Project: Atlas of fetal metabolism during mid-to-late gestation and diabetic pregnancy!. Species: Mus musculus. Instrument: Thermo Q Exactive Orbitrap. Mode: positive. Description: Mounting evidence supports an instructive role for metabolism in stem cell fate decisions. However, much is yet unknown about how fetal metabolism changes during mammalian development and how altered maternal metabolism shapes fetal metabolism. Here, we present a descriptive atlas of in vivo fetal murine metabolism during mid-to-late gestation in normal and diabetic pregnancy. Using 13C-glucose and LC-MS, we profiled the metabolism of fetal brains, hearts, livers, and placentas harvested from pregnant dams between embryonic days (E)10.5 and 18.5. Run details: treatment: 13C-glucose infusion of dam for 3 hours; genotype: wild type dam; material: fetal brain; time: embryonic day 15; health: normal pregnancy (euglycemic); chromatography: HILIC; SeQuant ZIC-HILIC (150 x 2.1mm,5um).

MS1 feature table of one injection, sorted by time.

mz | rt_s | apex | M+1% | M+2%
102.0553 | 295 | 6.2e4 | - | -
194.0222 | 295 | 4.2e4 | - | -
193.1335 | 295 | 2.4e4 | - | -
118.0806 | 298 | 2.2e5 | - | -
118.1050 | 298 | 1.5e5 | - | -
118.0948 | 298 | 1.4e5 | - | -
187.1075 | 298 | 1.1e5 | - | -
341.1349 | 298 | 9.6e4 | - | -
307.0431 | 298 | 8.2e4 | - | -
388.1887 | 298 | 7.4e4 | - | -
176.1392 | 298 | 7.0e4 | - | -
445.1635 | 298 | 4.5e4 | - | -
372.1502 | 298 | 3.8e4 | - | -
142.0861 | 298 | 3.5e4 | - | -
97.9916 | 298 | 2.8e4 | - | -
320.1630 | 298 | 2.8e4 | - | -
118.0772 | 301 | 1.1e5 | - | -
354.1472 | 301 | 8.9e4 | - | -
150.0335 | 301 | 7.5e4 | - | -
423.1822 | 301 | 6.2e4 | - | -
195.1220 | 301 | 2.7e4 | - | -
194.1383 | 301 | 2.6e4 | - | -
327.1658 | 301 | 2.1e4 | - | -
150.0524 | 304 | 2.0e5 | - | -
473.1770 | 304 | 1.7e5 | 26 | -
119.0161 | 304 | 1.3e5 | - | -
118.0658 | 304 | 1.0e5 | - | -
431.1679 | 304 | 8.1e4 | - | -
249.0604 | 304 | 6.2e4 | - | -
150.0830 | 304 | 5.3e4 | - | -
172.0602 | 304 | 4.5e4 | - | -
336.1915 | 304 | 3.4e4 | - | -
212.0769 | 304 | 3.4e4 | - | -
170.0421 | 304 | 3.1e4 | - | -
252.1437 | 304 | 2.3e4 | - | -
166.0529 | 304 | 2.2e4 | - | -
144.0806 | 307 | 1.7e5 | 13 | -
159.0914 | 307 | 1.3e5 | - | -
136.0425 | 307 | 1.2e5 | - | -
118.0932 | 307 | 8.8e4 | - | -
375.2018 | 307 | 7.5e4 | - | -
170.0598 | 307 | 7.2e4 | - | -
217.1178 | 307 | 7.1e4 | - | -
227.0635 | 307 | 5.8e4 | - | -
138.0370 | 307 | 5.3e4 | - | -
393.1761 | 307 | 5.0e4 | - | -
443.2277 | 307 | 3.9e4 | - | -
118.1073 | 307 | 3.8e4 | - | -
155.0448 | 307 | 3.3e4 | - | -
354.1321 | 307 | 2.9e4 | - | -
336.1758 | 307 | 2.9e4 | - | -
227.1133 | 307 | 2.5e4 | - | -
365.2059 | 307 | 1.9e4 | - | -
274.1755 | 307 | 1.8e4 | - | -
147.0763 | 310 | 1.0e5 | - | -
205.0176 | 310 | 9.8e4 | - | -
205.1738 | 310 | 9.1e4 | - | -
205.1306 | 310 | 7.3e4 | - | -
308.1596 | 310 | 7.0e4 | - | -
106.0502 | 310 | 6.2e4 | - | -
138.0114 | 310 | 4.7e4 | - | -
188.0019 | 310 | 4.0e4 | - | -
201.0863 | 310 | 3.8e4 | - | -
218.1132 | 310 | 3.5e4 | - | -
129.0659 | 310 | 3.2e4 | - | -
283.2818 | 310 | 3.1e4 | - | -
143.0724 | 310 | 3.0e4 | - | -
188.1002 | 310 | 2.9e4 | - | -
146.1650 | 310 | 2.8e4 | - | -
246.1331 | 310 | 2.7e4 | - | -
310.1752 | 310 | 2.4e4 | - | -
759.5692 | 310 | 2.4e4 | - | -
124.0969 | 310 | 1.8e4 | - | -
213.1229 | 314 | 2.3e5 | 16 | -
205.0820 | 314 | 2.2e5 | 14 | -
245.1603 | 314 | 1.5e5 | - | -
164.0915 | 314 | 8.3e4 | - | -
205.0206 | 314 | 7.4e4 | - | -
191.0549 | 314 | 5.5e4 | - | -
199.0632 | 314 | 4.5e4 | - | -
134.0811 | 314 | 4.1e4 | - | -
406.1810 | 314 | 4.1e4 | - | -
188.1385 | 314 | 4.1e4 | - | -
342.2015 | 314 | 3.5e4 | - | -
420.1963 | 314 | 3.1e4 | - | -
329.0041 | 314 | 3.0e4 | - | -
308.1444 | 314 | 2.4e4 | - | -
171.1378 | 314 | 2.0e4 | - | -
236.1124 | 314 | 1.9e4 | - | -
186.1235 | 314 | 1.6e4 | - | -
261.1439 | 317 | 1.5e5 | - | -
212.1303 | 317 | 1.5e5 | - | -
146.0810 | 317 | 9.5e4 | - | -
448.1817 | 317 | 8.9e4 | 31 | -
139.0499 | 317 | 8.8e4 | - | -
184.0715 | 317 | 7.2e4 | - | -
327.0071 | 317 | 6.0e4 | - | -
138.0379 | 317 | 5.3e4 | - | -
409.1713 | 317 | 4.6e4 | - | -
208.0919 | 317 | 4.6e4 | - | -
138.0736 | 317 | 4.1e4 | - | -
215.1387 | 317 | 3.2e4 | - | -
509.1145 | 317 | 3.1e4 | - | -
426.1856 | 317 | 2.8e4 | - | -
212.1206 | 317 | 2.3e4 | - | -
188.0915 | 317 | 2.0e4 | - | -
159.0762 | 317 | 1.6e4 | - | -
215.1023 | 317 | 1.6e4 | - | -
169.1221 | 317 | 1.4e4 | - | -
212.0142 | 320 | 1.4e5 | - | -
192.0500 | 320 | 7.0e4 | - | -
295.1282 | 320 | 5.5e4 | - | -
200.9778 | 320 | 4.5e4 | - | -
162.1122 | 320 | 4.1e4 | - | -
483.1183 | 320 | 3.9e4 | - | -
182.0480 | 320 | 3.8e4 | - | -
322.0518 | 320 | 3.0e4 | - | -
201.0827 | 320 | 2.8e4 | - | -
119.0703 | 320 | 2.7e4 | - | -
243.9928 | 320 | 2.6e4 | - | -
501.0553 | 320 | 2.6e4 | - | -
325.1598 | 320 | 2.6e4 | - | -
429.2442 | 320 | 2.1e4 | - | -
257.1238 | 320 | 1.9e4 | - | -
168.0654 | 320 | 1.5e4 | - | -
401.0964 | 323 | 1.9e5 | - | -
266.0740 | 323 | 9.5e4 | - | -
239.0077 | 323 | 6.6e4 | - | -
197.0581 | 323 | 6.2e4 | - | -
279.0290 | 323 | 6.1e4 | - | -
245.0156 | 323 | 6.0e4 | - | -
301.0108 | 323 | 5.4e4 | - | -
111.0555 | 323 | 5.2e4 | - | -
188.1278 | 323 | 5.0e4 | - | -
359.1839 | 323 | 4.6e4 | - | -
217.1543 | 323 | 3.6e4 | - | -
645.1055 | 323 | 2.7e4 | - | -
245.0894 | 323 | 2.6e4 | - | -
412.1387 | 323 | 2.3e4 | - | -
176.0915 | 323 | 2.3e4 | - | -
166.1072 | 323 | 2.2e4 | - | -
260.0695 | 323 | 2.2e4 | - | -
431.0636 | 323 | 2.1e4 | - | -
656.1467 | 323 | 2.0e4 | - | -
538.0944 | 323 | 1.9e4 | - | -
176.0374 | 323 | 1.7e4 | - | -
277.1986 | 323 | 1.7e4 | - | -
133.0792 | 323 | 1.7e4 | - | -
527.0516 | 323 | 1.5e4 | - | -
512.0983 | 323 | 1.5e4 | - | -
222.0968 | 326 | 1.5e5 | - | -
214.0985 | 326 | 1.5e5 | - | -
224.1124 | 326 | 1.2e5 | - | -
212.1116 | 326 | 1.2e5 | - | -
212.1052 | 326 | 1.2e5 | - | -
348.1410 | 326 | 9.1e4 | - | -
445.0601 | 326 | 6.2e4 | - | -
182.1021 | 326 | 5.2e4 | - | -
371.1570 | 326 | 4.5e4 | - | -
203.1023 | 326 | 4.3e4 | - | -
212.1361 | 326 | 4.3e4 | - | -
466.1187 | 326 | 3.6e4 | - | -
162.0217 | 326 | 3.6e4 | - | -
322.1603 | 326 | 3.2e4 | - | -
168.0686 | 326 | 2.9e4 | - | -
104.0989 | 326 | 2.4e4 | - | -
334.1601 | 326 | 2.4e4 | - | -
232.1175 | 326 | 2.3e4 | - | -
244.1362 | 326 | 2.2e4 | - | -
216.0297 | 326 | 1.9e4 | - | -
198.1122 | 326 | 1.6e4 | - | -
186.1485 | 326 | 1.2e4 | - | -
212.0614 | 329 | 1.7e5 | 8 | -
212.0841 | 329 | 1.4e5 | - | -
312.1646 | 329 | 7.2e4 | - | -
396.1075 | 329 | 6.2e4 | - | -
158.0446 | 329 | 5.5e4 | - | -
422.1039 | 329 | 4.2e4 | - | -
130.0500 | 329 | 4.0e4 | - | -
266.1232 | 329 | 3.8e4 | - | -
254.1240 | 329 | 3.2e4 | - | -
404.9843 | 329 | 2.4e4 | - | -
186.0759 | 329 | 2.2e4 | - | -
353.1910 | 329 | 1.8e4 | - | -
147.1014 | 329 | 1.4e4 | - | -
356.2169 | 332 | 1.4e5 | 22 | -
292.1495 | 332 | 8.1e4 | - | -
334.1752 | 332 | 5.9e4 | - | -
351.1754 | 332 | 4.7e4 | - | -
245.0762 | 332 | 4.3e4 | - | -
212.0720 | 332 | 3.0e4 | - | -
500.2956 | 332 | 2.8e4 | - | -
196.0965 | 332 | 2.7e4 | - | -
244.1103 | 332 | 2.6e4 | - | -
233.1491 | 332 | 2.0e4 | - | -
278.1338 | 332 | 1.9e4 | - | -
100.1125 | 332 | 1.3e4 | - | -
294.1547 | 332 | 1.2e4 | - | -
130.0463 | 335 | 2.2e5 | - | -
130.0698 | 335 | 2.0e5 | - | -
130.1012 | 335 | 1.6e5 | - | -
373.1707 | 335 | 1.6e5 | 19 | -
130.0810 | 335 | 1.4e5 | - | -
212.0118 | 335 | 1.4e5 | - | -
212.1257 | 335 | 1.3e5 | - | -
130.0911 | 335 | 1.1e5 | - | -
118.0946 | 335 | 8.9e4 | - | -
130.0901 | 335 | 8.4e4 | - | -
304.1495 | 335 | 7.9e4 | - | -
368.2169 | 335 | 7.6e4 | - | -
131.0832 | 335 | 6.9e4 | - | -
130.0791 | 335 | 5.7e4 | - | -
339.1753 | 335 | 5.4e4 | - | -
238.0740 | 335 | 3.9e4 | - | -
130.0799 | 335 | 3.8e4 | - | -
164.0736 | 335 | 3.5e4 | - | -
127.0501 | 335 | 3.0e4 | - | -
197.0532 | 335 | 2.9e4 | - | -
212.0780 | 335 | 2.9e4 | - | -
130.0764 | 335 | 2.8e4 | - | -
196.0633 | 335 | 2.8e4 | - | -
104.0426 | 335 | 2.6e4 | - | -
435.2075 | 335 | 2.1e4 | - | -
84.0813 | 339 | 2.0e5 | - | -
267.0582 | 339 | 1.7e5 | 14 | -
118.0827 | 339 | 1.7e5 | - | -
118.0689 | 339 | 1.2e5 | - | -
281.1348 | 339 | 8.3e4 | - | -
118.1029 | 339 | 7.2e4 | - | -
300.1908 | 339 | 7.1e4 | - | -
73.0847 | 339 | 5.0e4 | - | -
352.1701 | 339 | 4.9e4 | - | -
176.1279 | 339 | 4.9e4 | - | -
212.0528 | 339 | 4.6e4 | - | -
269.1347 | 339 | 4.0e4 | - | -
364.1703 | 339 | 3.5e4 | - | -
235.0919 | 339 | 3.1e4 | - | -
259.1645 | 339 | 3.1e4 | - | -
235.1645 | 339 | 2.4e4 | - | -
162.0498 | 339 | 2.4e4 | - | -
230.1211 | 339 | 2.0e4 | - | -
323.1620 | 339 | 1.6e4 | - | -
357.2011 | 339 | 1.4e4 | - | -
198.1234 | 339 | 1.3e4 | - | -
130.1251 | 342 | 2.1e5 | - | -
117.0661 | 342 | 1.3e5 | - | -
194.1021 | 342 | 1.0e5 | - | -
378.1324 | 342 | 8.3e4 | 25 | -
216.1228 | 342 | 5.0e4 | - | -
257.0739 | 342 | 3.9e4 | - | -
457.1889 | 342 | 2.5e4 | - | -
119.1240 | 342 | 2.0e4 | - | -
224.1851 | 342 | 1.9e4 | - | -
400.1135 | 342 | 1.8e4 | - | -
319.1125 | 342 | 1.8e4 | - | -
245.1492 | 345 | 2.3e5 | 15 | -
166.0721 | 345 | 1.7e5 | - | -
316.1151 | 345 | 1.2e5 | - | -
359.1553 | 345 | 1.0e5 | - | -
152.0686 | 345 | 3.9e4 | - | -
478.1452 | 345 | 2.9e4 | - | -
267.1195 | 348 | 7.4e4 | - | -
786.1621 | 348 | 6.4e4 | - | -
337.1600 | 348 | 4.4e4 | - | -
118.1095 | 348 | 4.0e4 | - | -
170.0860 | 352 | 1.6e5 | - | -
116.0934 | 352 | 1.4e5 | - | -
116.0469 | 352 | 1.1e5 | - | -
171.0895 | 352 | 7.8e4 | - | -
170.0330 | 352 | 4.8e4 | - | -
354.2016 | 355 | 1.7e5 | - | -
160.0967 | 355 | 1.6e5 | - | -
253.1157 | 355 | 9.7e4 | - | -
154.0263 | 355 | 9.5e4 | - | -
160.0342 | 355 | 8.8e4 | - | -
381.1799 | 355 | 6.3e4 | - | -
368.1669 | 355 | 4.6e4 | - | -
174.1488 | 355 | 2.9e4 | - | -
74.0970 | 355 | 2.0e4 | - | -
286.1756 | 358 | 1.2e5 | - | -
329.1538 | 358 | 1.2e5 | - | -
157.0970 | 358 | 1.0e5 | - | -
309.1469 | 358 | 9.2e4 | - | -
211.1053 | 358 | 7.2e4 | - | -
244.1289 | 358 | 5.7e4 | - | -
249.1271 | 358 | 5.5e4 | - | -
235.1472 | 358 | 5.2e4 | - | -
71.0731 | 358 | 3.3e4 | - | -
232.1319 | 361 | 2.3e5 | - | -
123.0443 | 361 | 9.4e4 | - | -
212.0150 | 361 | 7.5e4 | - | -
327.1452 | 361 | 6.4e4 | - | -
158.0922 | 364 | 1.3e5 | - | -
147.0440 | 364 | 1.2e5 | - | -
119.0491 | 364 | 1.2e5 | - | -
182.1463 | 364 | 7.0e4 | - | -
136.0214 | 364 | 6.1e4 | - | -
225.0868 | 364 | 6.0e4 | - | -
279.1005 | 364 | 4.2e4 | - | -
182.1072 | 364 | 4.2e4 | - | -
355.2048 | 364 | 3.7e4 | - | -
198.0888 | 367 | 2.2e5 | - | -
204.0629 | 367 | 2.0e5 | - | -
297.1438 | 367 | 1.5e5 | - | -
229.1544 | 367 | 1.3e5 | - | -
226.0448 | 367 | 1.1e5 | - | -
155.0426 | 367 | 7.4e4 | - | -
387.1426 | 367 | 5.9e4 | - | -
498.2797 | 367 | 5.7e4 | - | -
445.1641 | 367 | 3.2e4 | - | -
116.0892 | 371 | 2.2e5 | - | -
116.0773 | 371 | 2.1e5 | - | -
350.1009 | 371 | 1.8e5 | 25 | 29
371.1124 | 371 | 1.7e5 | - | -
272.0793 | 371 | 1.3e5 | - | -
160.1102 | 371 | 1.2e5 | - | -
182.0157 | 371 | 7.8e4 | - | -
372.0821 | 371 | 7.5e4 | - | -
182.0538 | 371 | 7.0e4 | - | -
220.0368 | 371 | 6.2e4 | - | -
369.2126 | 371 | 4.9e4 | - | -
160.1396 | 374 | 1.5e5 | - | -
254.1230 | 374 | 9.1e4 | - | -
182.0557 | 374 | 4.7e4 | - | -
203.1022 | 374 | 4.7e4 | - | -
393.1677 | 377 | 9.7e4 | - | -
188.0349 | 377 | 8.7e4 | - | -
219.1336 | 377 | 7.6e4 | - | -
183.0781 | 377 | 4.7e4 | - | -
333.1680 | 380 | 2.1e5 | - | -
213.0631 | 380 | 1.2e5 | - | -
161.1303 | 380 | 1.2e5 | - | -
176.1047 | 380 | 7.5e4 | - | -
160.1609 | 380 | 6.8e4 | - | -
146.9802 | 380 | 6.0e4 | - | -
364.1162 | 380 | 5.8e4 | - | -
175.0576 | 380 | 5.8e4 | - | -
102.0917 | 380 | 4.1e4 | - | -
162.1260 | 383 | 1.9e5 | - | -
160.1566 | 383 | 1.3e5 | - | -
212.0837 | 383 | 9.8e4 | - | -
144.1017 | 383 | 7.2e4 | - | -
123.0404 | 383 | 6.9e4 | - | -
160.1057 | 383 | 6.0e4 | - | -
386.1942 | 383 | 4.2e4 | - | -
170.0334 | 383 | 4.0e4 | - | -
407.1098 | 383 | 3.4e4 | - | -
104.0985 | 383 | 3.3e4 | - | -
596.2152 | 386 | 1.0e5 | 38 | -
247.1284 | 386 | 7.8e4 | - | -
270.1190 | 386 | 5.2e4 | - | -
116.1435 | 386 | 5.0e4 | - | -
220.0812 | 386 | 4.1e4 | - | -
104.0595 | 386 | 4.0e4 | - | -
238.0917 | 386 | 3.6e4 | - | -
170.1172 | 386 | 3.3e4 | - | -
150.0758 | 386 | 3.2e4 | - | -
191.1098 | 386 | 2.4e4 | - | -
203.0523 | 389 | 1.0e5 | - | -
342.2015 | 389 | 7.3e4 | - | -
154.0441 | 389 | 4.4e4 | - | -
175.1705 | 389 | 4.2e4 | - | -
291.0208 | 389 | 3.8e4 | - | -
213.0156 | 389 | 3.6e4 | - | -
145.0971 | 389 | 3.4e4 | - | -
236.1495 | 389 | 2.9e4 | - | -
142.0861 | 389 | 2.8e4 | - | -
480.1265 | 389 | 2.1e4 | - | -
167.0481 | 392 | 1.5e5 | - | -
269.0390 | 392 | 1.4e5 | - | -
262.1281 | 392 | 7.0e4 | - | -
164.0664 | 392 | 6.5e4 | - | -
139.0177 | 392 | 6.4e4 | - | -
230.0419 | 392 | 5.0e4 | - | -
104.0429 | 392 | 4.7e4 | - | -
104.0823 | 392 | 4.1e4 | - | -
230.1137 | 392 | 3.6e4 | - | -
276.1436 | 392 | 3.3e4 | - | -
104.0997 | 392 | 3.0e4 | - | -
104.0745 | 392 | 2.9e4 | - | -
234.9975 | 392 | 2.6e4 | - | -
398.1296 | 392 | 2.3e4 | - | -
192.0499 | 395 | 1.9e5 | - | -
116.0380 | 395 | 1.2e5 | - | -
180.0865 | 395 | 8.4e4 | - | -
76.0399 | 395 | 6.8e4 | - | -
254.0687 | 395 | 4.3e4 | - | -
136.0616 | 395 | 4.1e4 | - | -
203.0741 | 395 | 3.9e4 | - | -
168.0764 | 395 | 3.8e4 | - | -
810.1312 | 395 | 3.7e4 | - | -
156.1017 | 395 | 3.6e4 | - | -
174.0395 | 395 | 3.1e4 | - | -
275.1344 | 395 | 3.1e4 | - | -
204.0774 | 395 | 2.9e4 | - | -
234.1331 | 395 | 2.8e4 | - | -
272.1333 | 395 | 1.9e4 | - | -
231.1163 | 395 | 1.6e4 | - | -
225.0712 | 399 | 1.1e5 | - | -
202.0708 | 399 | 9.9e4 | - | -
